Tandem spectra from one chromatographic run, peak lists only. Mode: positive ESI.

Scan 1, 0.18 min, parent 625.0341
MZ	rel_int
331.954	5
475.991	5
477.989	8
540.005	18
558.015	6
622.029	100
623.030	36

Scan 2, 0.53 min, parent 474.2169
MZ	rel_int
86.095	17
87.100	11
97.031	35
109.030	15
114.057	9
123.044	9
130.049	55
132.101	99
133.105	22
136.075	37
137.077	12
142.047	9
142.067	9
154.047	14
165.057	34
180.067	12
182.080	15
185.044	8
192.064	31
226.070	39
228.085	11
238.071	100
239.072	24
240.112	10
256.081	75
257.084	19
274.091	71
275.091	10

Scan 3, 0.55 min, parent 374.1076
MZ	rel_int
119.049	14
123.044	23
136.076	100
137.078	7
147.044	19
165.055	74
166.057	7
182.081	66
183.084	6

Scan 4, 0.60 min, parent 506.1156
MZ	rel_int
85.000	4
91.055	8
112.050	7
119.049	19
123.044	16
136.076	71
137.078	20
147.043	12
148.043	5
162.075	12
163.042	7
165.055	96
166.058	6
182.080	100
183.084	14
184.091	8
203.065	4
213.014	4
314.091	4
332.137	4
408.269	6

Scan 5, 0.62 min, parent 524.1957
MZ	rel_int
119.048	8
123.045	18
124.049	5
136.076	81
137.078	8
147.044	11
165.055	89
166.058	10
182.081	100
183.085	9

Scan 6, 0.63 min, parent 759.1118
MZ	rel_int
121.065	34
122.068	4
138.091	19
396.074	7
540.007	5
622.028	100
623.029	15

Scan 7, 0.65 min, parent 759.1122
MZ	rel_int
121.065	37
138.091	19
540.005	5
622.029	100
623.030	18

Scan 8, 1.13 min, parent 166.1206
MZ	rel_int
77.043	5
79.058	5
79.074	5
80.062	5
84.083	21
90.048	4
91.056	100
92.062	4
103.056	5
107.052	5
108.059	5
109.067	5
110.083	5
118.041	7
119.049	42
120.084	5
121.029	4
123.083	7
124.085	4
126.066	12
127.057	6
129.098	6
130.092	4
136.053	37
151.074	27

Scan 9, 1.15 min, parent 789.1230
MZ	rel_int
151.075	73
152.077	8
168.101	19
622.027	100
623.031	10

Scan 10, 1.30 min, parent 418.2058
MZ	rel_int
103.055	5
120.081	100
121.083	10
131.048	7
136.064	4
149.059	6
166.086	62
167.088	7

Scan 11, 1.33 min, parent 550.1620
MZ	rel_int
110.948	9
120.080	36
140.074	10
142.964	20
152.056	25
157.103	9
166.990	10
176.018	42
178.016	11
180.957	9
184.984	9
190.980	14
192.010	14
205.959	10
220.007	35
222.023	25
223.010	14
224.004	9
238.015	64
264.056	9
323.079	12
339.077	23
339.180	10
340.079	9
367.072	23
385.082	100
386.090	21
387.083	10

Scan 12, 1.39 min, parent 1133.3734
MZ	rel_int
152.057	72
153.059	5
284.098	100
285.101	14
567.189	10

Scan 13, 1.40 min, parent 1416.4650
MZ	rel_int
152.057	34
284.098	100
285.100	12
567.190	27
568.186	9

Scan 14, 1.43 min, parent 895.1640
MZ	rel_int
112.052	6
152.056	100
153.057	9
154.059	5
227.069	5
275.114	5
284.097	31
285.097	4
288.035	6
306.048	34
322.054	4
386.014	16
594.069	6
612.073	29
613.073	9

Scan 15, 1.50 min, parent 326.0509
MZ	rel_int
94.040	5
97.031	8
98.985	13
103.054	5
103.078	5
110.034	9
112.051	78
113.060	4
118.085	6
120.083	5
135.030	28
136.028	5
144.086	6
144.958	5
148.997	6
150.095	4
152.055	100
153.049	7
153.056	11
162.094	4
171.012	6
176.994	28
198.980	4
212.123	5
264.128	5
265.128	4
274.968	5
313.731	7

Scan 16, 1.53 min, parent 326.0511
MZ	rel_int
85.032	15
91.063	14
92.062	11
95.029	8
97.029	11
110.039	12
111.045	10
112.051	61
113.054	14
118.084	15
120.078	12
127.046	12
128.067	8
129.069	8
135.032	31
142.024	8
144.074	11
146.073	9
146.093	17
152.055	100
153.051	18
162.091	10
176.994	29
182.032	10
186.108	9
274.966	20
292.123	14
310.132	8

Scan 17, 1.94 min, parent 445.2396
MZ	rel_int
84.047	8
110.035	12
111.051	6
114.059	11
130.052	11
135.030	13
147.078	36
152.031	6
152.056	100
153.059	8
154.052	7
155.037	7
169.060	25
186.087	33
186.124	7
197.130	7
213.077	7
220.058	22
221.064	7
222.106	7
236.164	7
237.124	7
243.132	8
249.033	7
260.162	14
266.064	18
267.070	6
283.090	40

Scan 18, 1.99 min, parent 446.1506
MZ	rel_int
87.061	7
110.068	11
129.069	10
131.051	7
134.042	6
135.035	12
140.083	7
152.057	100
152.099	13
153.041	11
153.808	8
162.948	7
163.034	7
169.060	7
186.086	7
202.134	7
216.056	7
238.047	6
241.980	6
252.105	7
260.163	6
268.118	9
288.113	7
291.933	8
303.094	7
316.187	9
328.193	10
333.164	7

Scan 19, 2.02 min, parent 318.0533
MZ	rel_int
95.026	26
97.036	14
98.980	16
112.052	92
112.076	13
113.055	11
113.966	10
136.062	100
136.088	9
137.063	15
138.066	10
155.037	19
156.132	11
159.065	10
159.088	9
160.067	9
176.995	56
178.971	12
181.065	8
184.995	13
186.969	13
197.075	14
202.131	10
216.037	11
232.084	16
236.106	9
268.151	9
312.048	42

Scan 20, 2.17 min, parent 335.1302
MZ	rel_int
86.098	4
87.054	6
102.061	6
110.073	9
120.082	4
121.032	4
126.062	4
127.980	4
129.100	4
139.088	3
158.090	6
164.913	4
171.968	4
173.075	10
174.911	5
187.142	6
189.078	4
196.093	4
199.990	4
200.070	5
208.970	5
213.117	4
267.129	4
284.963	4
305.072	4
318.078	4
328.254	4
335.129	100

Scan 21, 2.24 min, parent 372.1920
MZ	rel_int
110.073	21
111.061	22
112.088	30
115.095	26
116.038	31
120.045	22
132.077	32
133.059	100
138.099	20
157.105	29
164.046	31
195.075	24
209.113	20
211.118	32
212.101	39
220.071	28
228.144	20
237.095	50
247.105	21
247.933	20
254.123	75
255.127	29
271.147	46
272.289	21
307.110	21
311.148	29
330.189	49
331.196	23

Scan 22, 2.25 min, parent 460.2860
MZ	rel_int
86.098	16
95.078	16
112.055	16
115.082	17
116.090	29
122.078	15
138.069	19
154.050	17
182.091	16
197.101	15
203.137	26
214.128	18
215.137	21
223.119	20
224.129	15
225.172	38
241.127	79
258.154	18
259.147	17
276.171	18
282.054	14
303.123	15
342.210	40
344.208	14
359.236	15
359.314	15
389.246	26
460.283	100

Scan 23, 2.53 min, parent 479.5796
MZ	rel_int
97.028	16
112.051	90
112.074	20
136.062	100
137.026	10
137.070	11
147.080	14
161.067	11
163.038	10
167.031	11
175.124	9
179.040	15
191.034	13
197.086	11
208.122	11
229.125	12
233.055	12
241.060	14
250.110	11
281.078	11
306.052	35
317.090	10
348.101	10
353.181	13
365.111	9
379.706	12
433.217	10
463.141	11

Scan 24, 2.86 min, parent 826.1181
MZ	rel_int
188.070	37
205.096	22
622.028	100
623.029	14

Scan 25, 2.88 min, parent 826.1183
MZ	rel_int
188.070	41
189.073	5
205.096	17
622.029	100
623.031	15

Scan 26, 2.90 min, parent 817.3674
MZ	rel_int
188.070	61
189.074	6
205.097	100
206.100	15

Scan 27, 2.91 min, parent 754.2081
MZ	rel_int
95.025	5
97.030	11
112.051	100
113.052	6
188.072	5
227.066	15
245.076	7
439.072	8
550.121	6

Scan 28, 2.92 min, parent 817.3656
MZ	rel_int
188.070	56
189.074	6
205.097	100
206.100	12
409.188	5

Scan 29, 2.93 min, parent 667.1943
MZ	rel_int
112.082	11
126.073	11
130.066	10
132.085	11
188.070	30
215.024	10
217.023	10
231.020	13
244.993	10
245.073	11
260.031	10
277.025	59
279.025	16
289.040	13
294.014	11
332.032	31
334.052	24
336.051	12
360.072	10
402.085	10
429.065	18
446.079	47
447.077	15
463.104	100
464.107	28
465.103	25
467.093	13
467.203	11

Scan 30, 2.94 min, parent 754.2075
MZ	rel_int
97.030	16
112.051	100
113.036	5
113.053	8
188.069	4
227.065	19
228.071	5
245.075	5
309.033	6
439.076	8
550.117	6

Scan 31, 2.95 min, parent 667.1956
MZ	rel_int
117.062	12
130.065	12
132.077	14
188.070	22
205.100	12
215.028	15
219.021	13
257.020	18
259.018	43
277.025	37
279.028	13
289.023	11
315.011	13
317.026	12
332.029	28
334.053	23
341.068	10
342.072	11
417.099	17
418.080	21
444.079	21
445.080	13
446.080	30
447.084	17
463.105	100
464.111	26
465.104	20
622.030	25

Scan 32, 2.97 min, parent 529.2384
MZ	rel_int
118.067	5
144.081	5
146.059	25
159.092	6
170.060	6
188.071	100
189.072	16
190.077	4
205.097	27
206.099	8
243.046	7
261.053	11
447.135	8

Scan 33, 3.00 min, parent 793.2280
MZ	rel_int
97.029	80
98.031	12
112.049	40
112.069	10
113.057	8
135.031	9
152.056	100
181.048	27
188.068	21
205.097	21
208.073	9
211.057	18
213.012	8
226.082	27
248.077	13
284.095	9
309.037	53
310.040	11
327.047	29
328.046	11
364.058	8
420.085	8
438.087	14
478.095	87
479.098	26
589.138	96
590.138	29
591.135	8

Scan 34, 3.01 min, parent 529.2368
MZ	rel_int
112.053	8
132.084	6
144.080	20
145.082	6
146.061	21
152.064	6
188.069	100
188.126	6
189.075	22
190.073	5
198.044	5
203.014	7
205.095	27
206.101	7
240.140	6
261.055	11
263.954	7
271.063	5
279.068	6
280.063	7
304.961	5
323.956	5
324.121	5
408.095	5
422.029	6
430.108	5
447.135	12
448.132	5

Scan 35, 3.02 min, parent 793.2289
MZ	rel_int
95.023	5
97.028	58
97.074	6
98.031	5
112.051	24
136.036	5
152.056	83
153.056	10
181.049	13
188.069	8
205.096	5
208.069	6
211.060	9
226.082	13
227.087	5
248.083	4
291.025	4
309.036	30
327.048	31
328.046	6
364.063	6
420.078	5
438.091	11
478.096	100
479.096	10
589.139	78
590.136	25
591.145	7

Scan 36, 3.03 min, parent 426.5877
MZ	rel_int
83.064	15
95.061	14
101.071	16
110.072	37
112.086	15
115.089	16
116.036	15
120.080	14
129.104	17
132.094	21
139.095	15
146.063	16
155.091	39
160.122	16
171.149	15
178.132	15
188.070	100
189.077	16
191.122	14
205.096	17
220.113	16
224.129	17
237.133	17
243.044	16
261.055	23
266.111	15
397.224	18
419.741	14

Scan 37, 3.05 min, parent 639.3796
MZ	rel_int
110.073	24
112.055	12
146.060	22
175.116	12
188.071	100
205.098	64
206.095	16
233.009	12
277.029	11
308.091	10
332.030	10
342.222	10
359.236	13
446.079	14
463.108	29
464.110	13
465.106	11
473.832	10
496.294	9
531.792	25
540.323	14
540.811	10
603.869	13
604.364	14
630.854	20
631.367	11
631.873	10
639.382	68

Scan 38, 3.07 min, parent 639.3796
MZ	rel_int
110.072	24
129.121	8
130.065	10
171.150	23
177.016	9
188.070	66
189.072	10
205.097	18
206.100	14
220.101	8
261.068	8
277.025	10
336.204	7
388.075	7
446.080	11
462.107	9
463.107	45
464.104	15
504.797	7
519.309	9
523.794	11
532.310	8
604.360	11
604.867	9
630.869	14
631.371	12
632.361	8
639.381	100

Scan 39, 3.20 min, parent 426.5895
MZ	rel_int
85.086	11
88.050	9
110.072	100
112.086	10
128.087	9
129.102	32
141.104	11
144.075	8
146.062	8
155.091	20
171.148	10
181.059	10
186.122	19
188.069	23
189.075	12
209.139	14
210.121	9
220.115	21
221.104	9
237.135	9
243.040	12
249.099	11
254.160	9
261.052	15
266.125	10
285.205	9
360.889	16
361.213	10

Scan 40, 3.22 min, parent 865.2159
MZ	rel_int
110.068	8
113.053	7
136.063	51
137.089	8
152.058	15
188.071	56
205.095	49
216.084	11
227.077	8
288.032	13
306.042	6
330.052	11
332.073	100
333.080	14
334.069	10
337.110	7
364.067	9
386.012	7
410.203	7
461.098	10
492.072	7
510.079	21
511.080	7
650.863	7
661.130	20
662.131	7
723.152	16
806.083	7

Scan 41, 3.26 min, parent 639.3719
MZ	rel_int
110.070	9
112.052	8
138.067	11
155.092	8
171.147	11
172.103	7
188.068	19
199.149	10
205.089	9
266.119	13
313.186	7
336.195	19
373.067	7
375.178	7
514.268	7
523.789	9
531.790	18
532.288	22
532.793	7
540.301	13
603.855	8
618.852	7
622.344	8
630.855	14
630.870	12
631.356	7
631.862	9
639.372	100

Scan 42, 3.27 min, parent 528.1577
MZ	rel_int
144.078	8
146.060	16
147.064	6
159.091	10
188.068	100
189.071	15
205.093	28

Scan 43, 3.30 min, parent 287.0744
MZ	rel_int
82.041	7
84.087	9
94.042	18
95.023	10
97.030	9
98.038	7
110.072	12
112.050	82
113.052	9
116.063	9
117.075	11
119.036	14
125.072	7
129.102	10
131.084	9
136.060	100
137.065	13
143.070	7
144.953	7
146.059	34
159.094	8
178.073	7
188.071	27
189.075	7
248.134	7
250.999	8
251.095	7
269.160	7

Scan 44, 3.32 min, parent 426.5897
MZ	rel_int
84.046	10
93.045	9
110.072	100
112.088	13
128.087	8
129.102	21
139.052	8
154.059	9
155.093	20
164.119	8
166.059	10
171.149	11
181.060	9
181.087	8
186.118	10
188.071	16
208.073	8
220.114	9
221.104	8
226.080	8
251.160	13
266.121	14
331.180	9
337.201	10
369.229	8
375.224	8
385.225	7
407.757	10

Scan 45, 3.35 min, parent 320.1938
MZ	rel_int
83.061	14
84.083	10
93.048	11
109.040	8
110.072	100
111.076	8
112.086	20
113.070	8
115.087	7
129.102	31
139.049	8
155.092	6
164.117	6
165.052	6
175.099	6
181.059	9
191.120	6
198.083	7
219.128	6
220.109	11
221.097	7
225.095	8
225.168	9
226.080	5
237.133	9
254.158	9
279.156	7
314.194	6

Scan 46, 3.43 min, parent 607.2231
MZ	rel_int
98.065	11
112.050	25
122.030	13
136.063	32
139.038	10
140.085	10
147.078	16
152.056	19
186.961	14
191.053	13
192.076	21
204.979	11
244.107	11
250.096	13
251.070	17
262.116	15
283.069	13
299.062	12
303.953	23
304.015	10
305.953	13
307.139	100
308.140	21
330.110	13
419.728	11
445.165	52
446.166	15
447.179	17

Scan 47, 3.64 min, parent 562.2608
MZ	rel_int
115.093	26
129.103	100
142.082	31
150.051	26
152.056	27
157.108	44
163.121	24
171.033	29
175.119	50
179.096	34
180.089	31
242.186	42
251.140	34
254.065	24
261.135	25
263.139	22
266.107	30
267.166	51
268.179	25
271.053	28
282.185	43
286.187	38
305.164	39
306.157	27
416.296	82
433.249	24
546.346	45
547.383	22

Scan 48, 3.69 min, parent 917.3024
MZ	rel_int
112.050	20
121.029	8
147.078	4
163.038	9
283.060	24
301.070	100
302.073	20
445.111	15
446.115	6
463.121	7
564.128	9
591.162	6
753.225	12
754.224	5

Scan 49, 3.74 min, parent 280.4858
MZ	rel_int
84.083	74
91.056	18
95.063	8
103.056	10
107.049	9
110.071	15
113.072	35
119.050	25
120.081	23
127.089	17
129.101	51
130.087	28
135.096	8
136.076	100
137.077	11
139.087	13
141.103	18
147.111	17
151.088	11
152.069	8
161.077	12
163.085	9
181.096	8
186.123	11
191.082	17
208.107	11
226.117	16
259.149	11

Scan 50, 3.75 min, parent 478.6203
MZ	rel_int
110.072	100
111.075	18
124.038	11
128.106	12
129.103	55
136.074	14
138.069	12
152.093	11
155.092	34
157.096	23
163.040	20
164.118	11
166.060	12
177.095	11
183.151	10
188.068	16
189.042	11
209.138	19
212.146	10
220.105	14
237.133	24
249.098	10
266.124	12
283.144	12
314.102	24
367.186	11
397.743	14
471.783	16

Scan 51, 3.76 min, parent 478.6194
MZ	rel_int
93.046	15
110.072	100
111.075	18
115.086	13
129.102	35
136.061	20
143.118	12
155.090	37
157.098	22
158.097	14
166.060	18
188.074	22
209.142	14
210.145	12
211.145	13
226.079	11
237.133	11
240.135	12
266.123	14
314.106	15
347.214	12
369.880	13
394.183	11
407.744	11
410.211	18
428.245	11
436.249	14
472.286	19

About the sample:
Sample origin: Solanum tuberosum
Acquired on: maXis Impact
Preparation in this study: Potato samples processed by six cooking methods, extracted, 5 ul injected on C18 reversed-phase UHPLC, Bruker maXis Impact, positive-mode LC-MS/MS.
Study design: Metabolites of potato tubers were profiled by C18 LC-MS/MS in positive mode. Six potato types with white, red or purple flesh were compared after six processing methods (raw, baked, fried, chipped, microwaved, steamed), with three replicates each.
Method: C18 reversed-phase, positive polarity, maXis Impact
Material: potato tuber
Flesh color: Red
Treatment: Microwaved
Strain: All Red
Dataset: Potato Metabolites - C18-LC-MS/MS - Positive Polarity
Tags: Potato metabolites
